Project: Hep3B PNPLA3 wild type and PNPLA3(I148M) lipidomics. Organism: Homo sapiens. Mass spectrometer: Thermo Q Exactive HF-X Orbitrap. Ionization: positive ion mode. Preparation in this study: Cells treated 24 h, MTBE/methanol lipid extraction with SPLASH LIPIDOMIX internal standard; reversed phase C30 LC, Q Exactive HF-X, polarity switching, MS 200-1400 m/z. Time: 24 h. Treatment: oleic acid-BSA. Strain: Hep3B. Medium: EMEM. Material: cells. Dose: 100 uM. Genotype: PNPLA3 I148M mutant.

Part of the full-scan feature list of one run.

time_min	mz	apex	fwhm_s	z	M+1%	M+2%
0.88	217.1044	1.7e7	7	1	9	1
0.94	209.2010	1.7e7	7	1	15	1
1.11	460.2686	7.9e7	10	1	29	5
1.11	432.2375	3.5e7	10	1	27	5
1.14	415.2109	7.2e7	10	1	27	5
1.14	459.2483	1.9e7	10	1	27	5
1.14	437.1928	1.0e7	11	1	26	5
1.17	225.1959	9.9e6	7	1	13	2
1.29	244.2058	1.7e7	4	1	18	2
1.49	365.1356	8.7e6	10	1	21	3
1.61	279.1588	1.1e7	11	1	17	2
2.02	282.2788	9.7e6	7	1	20	2
2.02	300.2894	9.6e6	6	1	20	2
2.58	496.3392	9.6e7	10	1	27	5
2.71	464.3578	1.3e7	15	1	27	5
2.72	529.3988	1.5e8	10	1	29	5
2.72	528.3927	9.2e6	10	-	-	-
2.74	522.3552	4.6e7	11	1	29	5
2.76	487.3520	1.5e7	6	1	27	4
4.01	524.3706	1.4e8	13	1	29	6
4.06	482.3237	1.4e7	8	1	28	4
5.75	803.5423	4.8e7	14	1	51	16
5.75	429.2396	3.0e7	14	1	28	7
5.75	798.5869	1.3e7	12	1	57	16
5.76	391.2837	1.2e8	13	1	27	4
5.76	413.2656	6.7e7	14	1	27	4
5.76	454.2922	1.8e7	14	1	31	4
6.20	701.6187	2.4e7	30	1	49	21
6.21	681.6501	1.0e7	21	1	47	-
7.15	701.6186	3.1e7	53	1	50	-
7.15	681.6500	1.1e7	51	1	46	11
8.94	838.5586	2.3e7	6	1	54	15
8.94	339.2890	9.7e6	7	1	26	4
8.94	385.2732	9.1e6	6	1	26	5
8.97	675.5431	7.7e7	11	1	41	10
9.14	778.5374	1.2e7	15	1	51	17
9.20	678.5061	4.7e7	14	1	40	10
9.22	701.5586	1.7e8	11	1	43	10
9.23	723.5403	1.1e7	10	1	45	12
9.42	804.5529	5.3e7	14	1	55	15
9.51	704.5217	1.7e8	16	1	43	11
9.51	754.5372	2.2e7	14	1	48	-
9.51	726.5036	1.1e7	15	1	46	-
9.54	762.5059	1.3e7	15	1	48	-
9.60	808.5113	9.3e6	7	1	52	16
9.72	834.5271	2.1e7	7	1	55	18
9.76	876.5588	2.1e7	6	1	55	16
9.76	599.5028	1.8e7	5	1	43	11
9.78	738.5053	1.1e7	8	1	44	15
9.81	752.5193	1.6e7	13	-	-	-
9.85	730.5375	2.9e8	18	1	45	12
9.85	689.5586	1.3e8	12	1	44	10
9.87	575.5028	9.3e6	7	1	42	8
9.88	902.5746	1.9e8	6	1	54	17
9.90	625.5185	1.5e8	6	1	47	11
9.90	885.5480	6.5e7	6	1	54	15
9.90	907.5298	9.2e6	8	1	55	16
10.06	756.5532	9.0e7	33	1	47	12
10.06	692.5220	2.1e7	13	1	41	10
10.08	810.5272	2.6e7	8	1	47	14
10.08	760.5120	1.1e7	11	1	43	14
10.15	802.5350	1.7e7	12	1	48	-
10.17	780.5532	2.2e8	12	1	49	-
10.17	1024.6771	2.4e7	7	1	59	20
10.24	828.5505	1.4e7	15	1	52	17
10.29	806.5688	2.0e8	14	1	52	15
10.29	738.5063	7.2e7	7	1	45	16
10.33	768.5536	1.2e7	14	1	50	-
10.35	718.5376	5.9e7	20	1	43	12
10.38	764.5219	1.5e8	8	1	49	12
10.41	685.6237	5.4e7	15	1	50	13
10.43	667.6130	1.2e7	15	1	52	14
10.43	902.5745	1.0e7	6	1	49	-
10.48	665.6550	1.2e7	13	1	47	-
10.50	904.5898	1.9e7	6	1	50	15
10.50	627.5341	1.5e7	6	1	46	13
10.54	339.2890	6.8e7	8	1	25	3
10.54	744.5532	5.8e7	13	1	45	14
10.54	792.5743	5.7e7	8	1	46	26
10.54	775.5476	2.0e7	8	1	48	14
10.63	1406.1413	1.9e7	8	1	92	43
10.64	703.5742	1.4e9	11	1	44	11
10.67	759.5872	3.2e7	7	1	43	12
10.69	570.5468	4.4e7	8	1	40	8
10.69	703.6468	1.1e7	11	1	43	-
10.70	725.5560	6.0e7	14	1	45	9
10.70	518.4928	1.2e7	5	1	41	-
10.70	536.5036	1.1e7	5	1	37	-
10.72	685.6239	2.8e7	11	1	54	13
10.72	770.5691	1.3e7	13	1	45	16
10.75	806.5687	4.2e8	10	1	52	15
10.75	828.5504	1.9e7	9	1	51	18
10.81	738.6462	1.9e8	8	1	47	11
10.82	728.5195	5.8e7	8	1	43	-
10.82	369.3512	2.6e7	5	1	26	5
10.82	854.5662	1.2e7	9	1	47	-
10.84	706.5376	9.5e8	12	1	44	10
10.85	832.5843	3.1e8	12	1	54	16
10.87	1412.0679	1.7e7	6	1	84	40
10.87	1538.1150	9.4e6	6	1	91	41
10.90	754.5354	2.1e7	23	1	51	-
10.90	1438.0832	1.5e7	9	1	83	37
10.91	764.5218	3.8e8	5	1	47	13
10.91	623.5027	1.7e7	4	1	40	14
10.91	1470.0515	9.8e6	6	1	75	54
10.92	700.5721	2.1e7	5	1	45	14
10.92	1496.0673	1.6e7	8	1	102	43
10.92	1554.0523	9.7e6	7	1	132	56
10.94	729.5899	6.3e7	10	1	49	12
11.01	790.5373	7.7e8	9	1	50	14
11.01	1580.0672	3.0e7	6	1	109	55
11.01	649.5184	2.8e7	8	1	44	-
11.03	1522.0832	4.1e7	9	1	87	41
11.10	1514.1146	2.3e7	9	1	81	-
11.11	732.5531	2.0e9	20	1	45	12
11.11	1464.0992	3.9e7	11	1	88	52
11.13	782.5686	5.7e8	10	1	51	13
11.14	732.4924	8.7e6	20	-	-	-
11.16	690.5064	3.6e7	21	1	41	10
11.16	1490.1148	2.9e7	16	1	89	-
11.17	1540.1306	2.0e7	12	1	81	53
11.22	1492.1216	1.3e7	17	-	-	-
11.23	808.5843	5.6e8	12	1	52	15
11.25	836.5428	7.9e7	9	1	52	19
11.25	603.5341	7.8e7	6	1	41	11
11.25	863.5629	2.9e7	6	1	46	16
11.25	1566.1466	1.5e7	10	1	102	47
11.25	780.5499	1.1e7	19	-	-	-
11.26	758.5688	1.5e9	23	1	47	13
11.26	880.5900	6.4e7	7	1	53	16
11.26	1516.1301	2.5e7	11	-	-	-
11.26	1518.1385	1.1e7	13	1	33	-
11.27	705.5898	6.1e7	12	1	46	13
11.30	740.5218	3.3e8	8	1	48	11
11.30	1517.1338	2.1e7	11	-	-	-
11.30	599.5029	1.7e7	8	1	52	11
11.32	1498.0845	2.1e7	7	1	83	38
11.33	762.5276	5.8e7	11	1	47	10
11.33	1506.0521	1.1e7	5	1	82	55
11.35	834.5998	3.3e7	17	1	51	17
11.39	904.5901	2.5e8	7	1	51	18
11.39	627.5341	1.9e8	7	1	49	11
11.39	887.5635	7.9e7	7	1	52	16
11.40	625.5186	3.5e7	9	1	42	-
11.40	1653.0950	2.5e7	7	1	100	51
11.40	1524.0996	1.8e7	12	1	90	47
11.42	766.5372	6.9e8	10	1	49	13
11.42	1532.0681	2.1e7	8	1	91	50
11.48	577.5186	3.3e7	10	1	44	13
11.49	788.5431	1.1e8	10	1	49	13
11.49	718.5290	1.0e7	13	-	-	-
11.50	792.5519	1.2e8	8	1	50	13
11.54	716.5219	8.4e7	12	1	46	-
11.54	680.4796	9.9e6	16	1	46	11
11.55	784.5844	6.6e8	16	1	51	14
11.55	717.5891	2.4e7	13	1	44	12
11.55	663.4530	1.8e7	15	1	52	10
11.56	806.5666	1.8e7	17	1	49	-
11.62	603.5341	2.9e7	13	1	43	10
11.64	742.5376	2.5e8	8	1	45	12
11.64	812.5429	9.3e7	10	1	48	14
11.64	601.5185	1.4e7	8	1	44	-
11.68	748.5270	2.4e7	7	1	46	13
11.71	838.5583	3.2e7	10	1	54	17
11.71	796.5841	9.6e6	13	1	45	13
11.73	720.5533	1.3e8	12	1	43	11
11.74	774.5429	9.4e6	10	-	-	-
11.77	778.5375	1.4e7	8	1	52	-
11.79	754.5359	9.4e6	15	1	42	-
11.80	752.6068	4.8e7	15	-	-	-
11.81	753.6129	8.1e8	14	1	46	11
11.81	775.5944	2.4e7	21	1	48	-
11.86	746.5692	3.1e8	18	1	45	12
11.92	711.5658	2.1e7	8	1	38	8
11.96	742.5378	5.8e7	11	1	47	12
11.98	704.5219	1.6e7	10	1	44	-
11.99	810.5998	1.3e8	18	1	51	15
12.00	766.5378	1.1e8	8	1	49	-
12.00	906.6059	2.3e7	6	1	55	16
12.02	629.5498	2.0e7	6	1	49	12
12.03	772.5845	2.1e8	19	1	50	13
12.05	792.5528	3.4e7	9	1	50	-
12.08	768.5525	1.3e8	9	1	47	12
12.08	796.5842	1.9e7	16	1	53	-
12.11	730.5377	3.8e7	9	1	43	-
12.11	724.5273	9.9e6	8	1	45	13
12.12	792.5900	1.0e7	19	1	51	-
12.15	520.5086	8.2e7	8	1	39	7
12.15	1098.0130	1.7e7	6	1	69	26
12.15	780.5524	1.4e7	14	1	53	-
12.16	538.5191	6.8e7	8	1	39	8
12.16	754.5377	6.5e7	7	1	48	-
12.16	560.5010	2.9e7	9	1	39	8
12.19	750.5433	1.3e7	10	1	53	10
12.25	814.5588	3.6e7	11	1	53	15
12.35	701.6186	1.6e7	37	1	46	14
12.35	685.6238	9.0e6	33	1	47	-
12.37	798.5999	1.6e7	14	1	48	14
12.40	768.5898	9.4e6	10	1	55	14
12.41	794.6054	1.5e7	9	1	51	9
12.43	860.6157	3.4e7	5	1	54	-
12.44	731.6059	1.4e8	6	1	45	11
12.44	836.6151	9.1e7	6	1	53	16
12.44	834.6000	7.6e7	6	1	52	-
12.44	756.5512	2.3e7	4	1	45	-
12.47	734.5690	1.4e9	6	1	45	12
12.47	782.5661	2.1e7	13	1	49	-
12.47	1468.1306	2.0e7	4	1	90	36
12.50	1494.1463	5.6e7	6	1	105	50
12.53	760.6477	1.8e7	11	1	44	-
12.53	862.6301	1.5e7	13	1	52	20
12.54	1520.1620	1.6e8	9	1	92	47
12.56	760.5845	3.9e9	12	1	48	13
12.57	818.5687	2.7e7	8	1	69	-
12.57	754.4852	1.3e7	11	-	-	-
12.57	766.7578	1.2e7	11	-	-	-
12.62	1552.1296	1.5e7	7	1	101	62
12.63	792.5526	1.1e8	8	1	56	17
12.64	1578.1460	9.9e6	8	1	107	69
12.66	1546.1770	1.1e8	10	1	82	43
12.67	780.1845	1.1e7	11	-	-	-
12.69	786.5144	1.9e7	16	1	56	-
12.70	786.6663	1.5e7	15	1	47	-
12.72	1572.1927	8.3e7	11	1	97	52
12.72	793.0944	9.4e6	12	-	-	-
12.73	786.5999	2.9e9	16	1	49	14
12.73	1478.1149	1.1e7	9	-	-	-
12.76	808.5818	1.7e7	14	1	47	-
12.77	1504.1303	3.6e7	10	1	102	46
12.77	577.5184	3.1e7	9	1	39	10
12.77	820.5841	1.2e7	8	1	55	19
12.79	718.5373	3.6e8	9	1	43	11
12.85	836.6154	2.2e7	31	1	51	-
12.85	1462.0830	1.6e7	7	1	90	46
12.86	1530.1459	4.5e7	10	1	98	50
12.90	744.5531	1.4e9	10	1	46	12
12.90	603.5339	9.1e7	10	1	45	10
12.92	1488.0989	1.0e8	7	1	93	43
12.92	766.5349	1.0e7	10	1	51	-
12.98	810.5996	1.1e8	21	1	50	-
12.98	1512.0987	4.0e7	6	1	91	46
12.98	983.8736	2.4e7	10	1	70	25
12.99	816.5751	1.0e7	22	1	47	18
13.02	1554.1462	1.9e7	10	1	93	51
13.02	1528.1307	1.1e7	8	1	84	-
13.03	768.5530	1.1e9	9	1	48	13
13.03	1536.0992	6.3e7	7	1	94	48
13.03	627.5339	5.3e7	8	1	47	11
13.05	1558.0987	8.8e6	7	1	119	59
13.06	820.5839	9.5e6	8	1	57	16
13.08	790.5597	7.1e7	16	1	49	14
13.12	794.5680	8.0e7	16	1	49	15
13.12	605.5499	1.1e7	14	1	40	12
13.15	812.6154	7.8e7	47	1	49	14
13.17	684.5555	2.2e7	9	1	52	15
13.21	808.5821	2.7e7	25	1	49	-
13.31	783.5707	8.8e6	28	-	-	-
13.33	758.2216	9.8e6	15	1	77	61
13.41	776.5587	1.8e7	7	1	53	15
13.47	782.5670	1.6e7	30	-	-	-
13.52	589.4797	1.7e7	8	1	40	8
13.52	584.5244	1.0e7	7	1	38	8
13.58	748.5846	5.6e7	16	1	45	12
13.58	820.5831	8.8e6	7	1	56	-
13.61	796.5832	2.6e7	11	1	51	16
13.62	660.5556	4.6e7	8	1	48	11
13.62	665.5110	2.7e7	8	1	45	13
13.62	758.5689	2.6e7	12	1	49	-
13.62	681.4848	1.0e7	8	1	50	16
13.64	774.6002	1.6e8	22	1	48	13
13.64	794.5685	2.3e7	8	1	49	-
13.64	718.5737	2.0e7	19	1	44	-
13.65	732.5532	4.6e7	10	1	44	-
13.67	770.5691	1.5e8	8	1	50	14
13.68	800.6156	5.0e7	19	1	52	15
13.68	744.5894	2.1e7	20	1	44	-
13.70	838.6312	2.6e7	19	1	53	16
13.73	686.5715	1.7e7	7	1	52	13
13.73	691.5266	9.2e6	7	1	50	12
13.77	610.5401	3.3e7	7	1	42	10
13.77	339.2890	1.1e7	7	1	24	4
13.77	631.4694	1.1e7	9	1	42	12
13.79	615.4954	3.1e7	9	1	41	9
13.79	1208.0020	1.4e7	6	1	72	35
13.80	822.5983	1.1e7	8	1	52	23
13.82	752.5585	1.6e7	8	1	49	11
13.83	864.6470	1.3e7	19	1	58	18
13.88	782.5681	1.8e7	9	1	48	-
13.89	588.5321	8.9e6	6	1	45	10
13.91	548.5396	1.4e7	7	1	40	9
13.91	566.5502	1.3e7	7	1	41	7
13.97	636.5557	2.4e7	7	1	44	11
13.97	641.5110	2.2e7	7	1	45	11
14.03	746.6050	3.9e7	26	1	48	-
14.03	720.5894	1.5e7	25	1	45	-
14.12	796.5842	4.1e7	7	1	54	15
14.14	846.5998	1.5e7	7	1	52	-
14.18	770.5690	6.0e7	7	1	50	-
14.24	785.6527	4.0e7	12	1	50	14
14.29	789.6190	3.7e8	26	1	28	5
14.29	810.5976	4.3e7	10	1	51	-
14.29	759.6369	3.6e7	21	1	45	13
14.29	788.6518	9.5e6	26	1	59	-
14.33	788.6157	7.5e8	26	-	-	-
14.33	822.5991	2.1e7	7	1	51	20
14.35	836.6133	2.0e7	29	1	45	-
14.36	762.6001	1.7e8	17	1	49	12
14.36	720.5533	1.9e7	7	1	42	10
14.38	814.6313	5.5e8	19	1	52	15
14.41	772.5846	2.3e8	8	1	47	14
14.41	631.5652	1.2e7	8	1	49	13
14.42	811.6680	1.1e8	15	1	51	16
14.43	1560.1933	1.1e7	12	1	83	44
14.47	1534.1776	9.1e6	11	1	101	55
14.48	746.5689	4.4e8	8	1	45	12
14.48	605.5497	3.0e7	9	1	46	9
14.49	1492.1305	1.5e7	6	1	80	40
14.49	768.5509	1.1e7	10	1	45	-
14.52	822.5995	3.1e7	8	1	54	17
14.55	844.6057	1.1e7	18	1	54	16
14.57	832.2397	1.4e7	12	-	-	-
14.57	833.2403	1.3e7	12	1	83	39
14.70	785.6527	3.9e7	16	1	51	16
14.70	796.5842	2.0e7	7	1	50	-
14.73	798.5980	9.1e6	9	1	50	-
14.81	840.6466	9.0e6	23	1	51	16
14.93	1134.7872	3.5e7	7	1	66	26
14.96	688.5872	8.8e6	6	1	51	13
15.02	714.6028	2.1e7	7	1	54	13
15.03	719.5582	1.3e7	7	1	52	13
15.03	772.5846	1.2e7	10	1	53	-
15.09	799.6682	3.7e7	13	1	51	15
15.09	804.5897	9.4e6	7	1	51	18
15.14	617.5110	4.6e7	7	1	40	9
15.14	1212.0331	1.8e7	6	1	84	34
15.14	633.4850	1.4e7	7	1	40	11
15.16	612.5557	1.2e8	6	1	41	10
15.16	313.2733	4.8e7	7	1	22	3
15.16	577.5186	4.5e7	6	1	39	10
15.16	1108.7708	1.5e7	6	1	60	25
15.16	1207.0777	1.5e7	5	1	76	35
15.18	1233.0935	2.1e7	5	1	78	38
15.18	1238.0492	1.7e7	7	1	76	38
15.22	638.5715	3.7e8	6	1	43	10
15.22	339.2891	2.0e8	7	1	24	3
15.22	603.5343	1.0e8	6	1	42	11
15.22	621.5448	1.6e7	6	1	43	11
15.23	643.5266	6.6e7	7	1	44	14
15.23	1259.1095	2.7e7	6	1	88	41
15.23	1264.0646	2.6e7	6	1	81	38
15.23	659.5006	2.0e7	8	1	45	15
15.27	662.5715	6.2e7	6	1	45	11
15.27	341.3049	1.0e7	6	1	23	-
15.29	667.5269	2.0e7	6	1	45	-
15.57	906.2590	1.3e7	8	1	90	76
15.66	668.5944	3.3e7	6	1	48	11
15.66	799.6687	1.6e7	15	1	51	19
15.67	646.6128	6.4e7	5	1	44	11
15.67	628.6023	5.0e7	5	1	44	12
15.67	690.6501	1.1e7	6	1	48	12
15.70	810.6813	2.5e7	6	1	53	20
15.72	832.6619	9.0e6	6	1	54	14
15.76	813.6838	5.7e8	15	1	53	15
15.76	835.6654	5.4e7	12	1	53	14
15.82	774.6004	2.7e7	10	1	50	16
15.84	800.6159	8.2e7	7	1	48	15
15.88	620.5972	1.3e7	5	1	41	12
15.88	602.5866	1.2e7	5	1	41	12
15.90	784.6657	9.3e6	6	1	54	16
15.94	816.6475	3.5e7	23	1	52	15
15.94	716.6183	8.9e6	5	1	53	13
15.96	850.6303	1.4e7	7	1	66	22
16.03	787.6686	9.6e7	20	1	51	14
16.03	842.6629	2.7e7	19	1	55	17
16.13	656.5950	1.1e7	5	1	51	15
16.13	616.6030	9.3e6	6	1	40	11
16.13	634.6130	9.3e6	5	1	50	11
16.16	824.6155	1.4e7	7	1	51	21
16.33	815.6960	2.8e7	18	1	38	11
16.44	640.5871	2.1e7	5	1	44	10
16.44	645.5424	1.5e7	5	1	48	11
16.47	1136.8025	4.0e7	5	1	68	26
16.47	367.3204	2.3e7	5	1	27	3
16.48	666.6028	8.0e7	5	1	47	12
16.48	671.5580	3.2e7	7	1	47	12
16.48	631.5656	1.8e7	5	1	44	11
16.48	339.2891	1.8e7	5	1	25	2
16.48	687.5321	1.2e7	7	1	46	15
16.48	1320.1271	1.1e7	4	1	93	47
16.70	648.6286	1.6e8	5	1	47	11
16.70	630.6182	1.4e8	5	1	45	18
16.70	670.6104	5.2e7	6	1	50	12
16.70	692.6660	1.5e7	6	1	42	10
16.70	1318.2323	1.1e7	5	1	93	44
16.76	967.8799	1.5e7	6	1	68	27
16.79	801.6845	3.0e7	19	1	52	14
16.86	606.6182	9.9e6	5	1	47	11
16.88	622.6133	2.0e7	5	1	44	10
16.88	604.6028	1.6e7	5	1	46	-
16.88	644.5953	1.3e7	5	1	47	11
